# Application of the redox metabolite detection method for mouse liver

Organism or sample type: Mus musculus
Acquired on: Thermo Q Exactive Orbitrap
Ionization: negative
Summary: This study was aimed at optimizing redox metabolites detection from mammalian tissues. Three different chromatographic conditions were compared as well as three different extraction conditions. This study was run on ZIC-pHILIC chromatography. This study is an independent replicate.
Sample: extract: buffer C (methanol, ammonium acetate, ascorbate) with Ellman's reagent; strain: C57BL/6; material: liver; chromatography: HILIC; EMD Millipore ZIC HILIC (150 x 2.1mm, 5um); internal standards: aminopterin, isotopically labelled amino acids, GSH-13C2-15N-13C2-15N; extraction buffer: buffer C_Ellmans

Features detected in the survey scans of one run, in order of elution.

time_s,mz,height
116,454.969,1.5e5
116,236.096,6.6e4
116,742.541,6.6e4
116,180.013,6.5e4
116,741.530,6.4e4
116,393.192,6.4e4
116,260.992,6.0e4
116,276.987,5.2e4
116,402.233,4.2e4
116,90.971,4.1e4
116,251.096,3.9e4
116,372.186,3.8e4
116,458.969,3.5e4
117,375.249,2.2e5
117,291.003,2.0e5
117,393.022,1.0e5
117,643.291,4.1e4
118,227.021,3.1e5
118,373.260,3.0e5
118,377.070,2.5e5
118,265.157,2.2e5
118,314.951,1.9e5
118,228.014,1.7e5
118,568.269,1.6e5
118,544.268,1.2e5
118,248.080,9.8e4
118,225.186,8.5e4
118,317.990,8.4e4
118,440.953,8.2e4
118,375.276,7.4e4
118,334.993,7.4e4
118,275.964,7.1e4
118,499.308,5.5e4
118,88.040,5.4e4
118,237.186,5.2e4
118,346.170,4.8e4
118,354.102,4.6e4
118,601.327,4.4e4
118,137.025,4.2e4
118,331.192,4.1e4
118,241.072,3.7e4
118,313.239,3.2e4
118,420.033,3.2e4
119,316.949,6.7e4
119,616.473,4.3e4
119,371.244,1.1e5
119,524.299,1.0e5
119,330.134,7.5e4
119,456.973,6.3e4
119,597.306,6.1e4
119,113.024,4.8e4
119,128.997,3.8e4
119,343.249,3.8e4
119,350.985,3.4e4
119,244.985,3.3e4
120,385.224,3.3e5
120,455.317,5.1e4
121,496.274,2.3e5
121,269.176,6.8e4
121,331.142,5.6e4
121,349.977,4.9e4
121,241.181,4.1e4
121,545.271,4.1e4
122,500.278,4.8e5
122,524.278,4.2e5
122,628.328,3.7e5
122,371.208,2.7e5
122,763.566,1.6e5
122,595.290,1.3e5
122,240.161,9.9e4
122,280.059,6.5e4
122,359.244,6.4e4
122,190.062,6.4e4
122,231.139,6.4e4
122,612.391,5.5e4
122,90.010,5.4e4
122,135.045,5.4e4
122,220.147,5.3e4
122,183.139,5.2e4
122,481.236,4.8e4
122,598.374,4.4e4
122,357.265,4.3e4
122,330.636,3.7e4
122,169.062,3.4e4
122,661.278,3.3e4
122,262.153,3.2e4
123,571.290,2.1e5
123,476.279,2.0e5
124,185.155,1.7e5
124,210.041,1.5e5
124,123.020,6.7e4
124,631.351,6.5e4
124,163.062,5.9e4
124,351.055,5.8e4
124,125.900,5.2e4
124,117.056,4.1e4
124,467.286,3.5e4
124,607.345,3.5e4
124,267.160,3.2e4
125,437.268,4.4e5
125,226.145,7.3e4
125,522.357,5.6e4
125,169.123,1.4e5
125,457.236,9.4e4
125,239.165,5.2e4
125,166.062,4.3e4
125,602.310,4.0e4
125,82.030,3.9e4
125,253.145,3.7e4
125,587.366,3.4e4
125,236.105,3.3e4
125,302.933,3.2e4
126,494.326,1.8e5
126,606.342,1.1e5
126,300.935,5.9e4
127,316.042,4.8e5
127,463.283,8.4e4
127,570.342,8.1e4
127,431.218,6.2e4
127,149.036,5.9e4
127,578.310,5.0e4
127,460.330,4.6e4
127,232.000,4.6e4
127,224.083,4.5e4
127,152.047,4.4e4
127,178.062,4.3e4
127,185.047,4.0e4
127,100.040,4.0e4
127,349.003,4.0e4
127,460.257,3.9e4
127,896.601,3.8e4
127,244.155,3.4e4
127,148.052,3.3e4
127,461.268,3.2e4
128,433.237,2.7e5
128,468.250,5.5e4
128,518.325,3.6e4
128,501.322,2.1e5
128,471.312,1.0e5
128,459.252,7.1e4
128,464.278,6.3e4
128,125.036,4.9e4
128,127.076,4.5e4
128,152.996,4.2e4
128,379.141,4.0e4
128,86.000,3.8e4
128,116.080,3.7e4
128,199.098,3.7e4
128,135.940,3.6e4
128,244.985,3.2e4
129,450.263,7.9e4
129,419.048,3.6e4
130,243.992,2.0e5
130,155.108,8.8e4
130,243.103,7.0e4
130,196.025,6.6e4
130,407.221,6.3e4
130,294.180,5.7e4
130,183.103,5.5e4
130,204.078,4.7e4
130,201.113,4.7e4
130,146.047,4.6e4
130,457.332,3.6e4
130,540.330,3.5e4
131,200.129,2.1e5
131,554.312,2.0e5
131,790.542,5.8e4
131,149.097,4.1e4
131,395.054,3.8e4
131,241.145,3.8e4
131,145.051,3.8e4
131,119.061,3.6e4
131,556.372,3.6e4
131,153.092,3.4e4
131,542.345,3.1e4
132,412.117,3.4e5
133,297.171,6.4e4
133,242.160,6.0e4
133,233.075,5.9e4
133,337.039,4.5e4
133,194.057,4.5e4
133,143.916,3.7e4
133,111.056,3.6e4
133,187.062,3.5e4
133,121.052,3.4e4
134,145.123,5.2e4
134,125.900,4.9e4
134,329.027,4.7e4
134,163.113,4.6e4
134,187.098,4.5e4
134,277.156,4.0e4
134,242.140,3.9e4
134,256.155,3.3e4
134,238.128,3.2e4
135,242.176,1.7e5
135,431.231,6.1e4
136,361.202,1.3e5
136,136.040,6.2e4
136,142.051,4.1e4
136,148.052,4.1e4
136,108.045,3.9e4
136,288.620,3.7e4
136,351.203,3.5e4
136,133.041,3.3e4
137,152.989,3.2e5
137,166.009,2.3e5
137,186.114,2.0e5
137,123.902,1.7e5
137,487.307,1.4e5
137,196.007,1.2e5
137,187.007,9.4e4
137,185.987,7.3e4
137,226.181,6.2e4
137,517.281,5.3e4
137,94.005,5.0e4
137,155.000,4.9e4
137,208.073,4.1e4
137,179.046,3.8e4
137,180.078,3.6e4
137,159.067,3.5e4
137,204.078,3.5e4
139,153.019,4.3e5
139,207.058,3.3e5
139,114.936,3.1e5
139,243.171,6.9e4
139,122.991,6.4e4
139,239.997,5.9e4
139,159.103,5.8e4
139,155.993,4.7e4
139,298.979,4.6e4
139,320.151,4.0e4
139,181.062,4.0e4
139,307.176,3.3e4
140,473.328,8.7e4
140,312.055,7.2e4
140,489.323,3.3e4
140,268.155,6.8e4
140,141.092,6.6e4
140,135.020,5.4e4
140,155.046,5.0e4
140,411.133,4.1e4
140,223.134,3.9e4
140,295.898,3.7e4
140,135.940,3.2e4
142,145.077,1.5e5
142,257.176,8.2e4
142,170.028,5.4e4
142,249.070,5.0e4
142,149.097,4.4e4
142,252.080,4.3e4
142,165.031,3.9e4
142,228.161,3.9e4
142,119.025,3.5e4
142,161.009,3.4e4
143,207.012,1.8e5
143,216.124,1.2e5
143,331.191,4.1e4
143,360.240,4.0e4
143,134.036,4.0e4
143,182.989,3.8e4
143,379.059,3.7e4
143,71.014,3.5e4
144,251.086,8.6e4
144,391.604,5.2e4
144,383.084,4.0e4
144,236.002,1.3e5
144,178.984,8.2e4
144,228.124,7.0e4
144,133.994,6.8e4
144,277.029,6.3e4
144,149.994,5.6e4
144,333.032,5.2e4
144,96.999,4.2e4
144,278.107,4.1e4
144,347.223,3.9e4
144,95.014,3.6e4
146,503.982,8.5e4
146,525.665,7.0e4
146,513.665,6.5e4
146,309.102,3.0e5
146,255.032,2.6e5
146,192.013,2.4e5
146,141.983,2.4e5
146,126.996,1.2e5
146,500.657,9.5e4
146,315.023,9.2e4
146,234.697,8.6e4
146,365.234,8.4e4
146,197.012,8.0e4
146,344.537,7.7e4
146,182.046,7.4e4
146,501.665,7.0e4
146,185.118,6.5e4
146,279.992,6.3e4
146,179.065,6.2e4
146,378.242,6.2e4
146,515.175,5.3e4
146,408.284,4.9e4
146,138.056,4.9e4
146,242.140,4.8e4
146,525.161,4.6e4
146,329.668,4.2e4
146,537.664,3.5e4
146,314.107,3.4e4
146,152.035,3.3e4
147,344.036,3.9e5
147,236.093,2.4e5
147,514.673,1.8e5
147,407.281,9.3e4
147,322.779,6.1e4
147,342.567,4.9e4
147,473.145,4.5e4
147,399.086,4.3e5
147,204.067,1.6e5
147,170.082,1.6e5
147,193.035,1.5e5
147,149.061,1.2e5
147,168.013,1.1e5
147,229.156,1.0e5
147,135.056,9.0e4
147,124.007,8.7e4
147,209.990,7.9e4
147,264.043,7.3e4
147,297.111,7.2e4
147,116.080,6.3e4
147,485.634,5.4e4
147,255.366,5.4e4
147,345.208,5.2e4
147,384.596,4.9e4
147,381.543,4.6e4
147,382.551,4.5e4
147,142.051,4.5e4
147,117.056,3.8e4
147,249.134,3.8e4
147,169.098,3.8e4
147,261.125,3.7e4
147,528.688,3.5e4
147,211.134,3.2e4
149,397.070,4.1e4
149,377.588,9.4e4
149,97.041,4.7e4
149,261.134,3.4e4
149,187.062,3.2e4
150,394.966,5.1e4
150,155.036,5.4e4
150,895.594,4.4e4
150,149.036,4.4e4
150,121.052,3.4e4
150,146.047,3.3e4
152,165.067,5.3e4
152,149.994,4.9e4
152,137.024,4.7e4
152,152.047,3.6e4
152,238.064,3.5e4
152,314.974,3.2e4
153,171.012,5.4e4
153,139.023,4.2e4
153,90.010,4.1e4
153,82.030,3.7e4
153,103.040,3.4e4
155,199.098,3.7e4
156,145.051,5.6e4
156,234.697,3.3e4
156,86.025,3.3e4
158,148.988,4.7e4
158,71.014,4.5e4
159,130.087,6.6e4
159,149.993,5.1e4
159,86.000,4.2e4
161,277.129,2.8e5
161,222.026,1.1e5
161,151.981,4.4e4
161,895.595,3.7e4
161,165.056,3.5e4
161,166.023,3.4e4
162,149.000,8.1e4
164,158.082,3.4e5
164,178.983,9.0e4
164,132.057,3.3e4
164,179.056,3.3e4
165,131.071,1.9e5
165,179.000,1.0e5
165,237.052,6.2e4
165,253.051,4.3e4
165,252.043,3.2e4
167,149.994,6.7e4
167,92.022,4.4e4
167,116.080,3.6e4
167,892.576,3.3e4
167,113.036,3.3e4
167,121.004,3.3e4
167,173.118,3.2e4
168,261.937,2.4e5
168,236.048,3.1e5
168,238.045,1.1e5
168,126.012,9.9e4
168,227.140,5.8e4
168,220.019,5.3e4
168,148.988,5.0e4
168,113.061,4.3e4
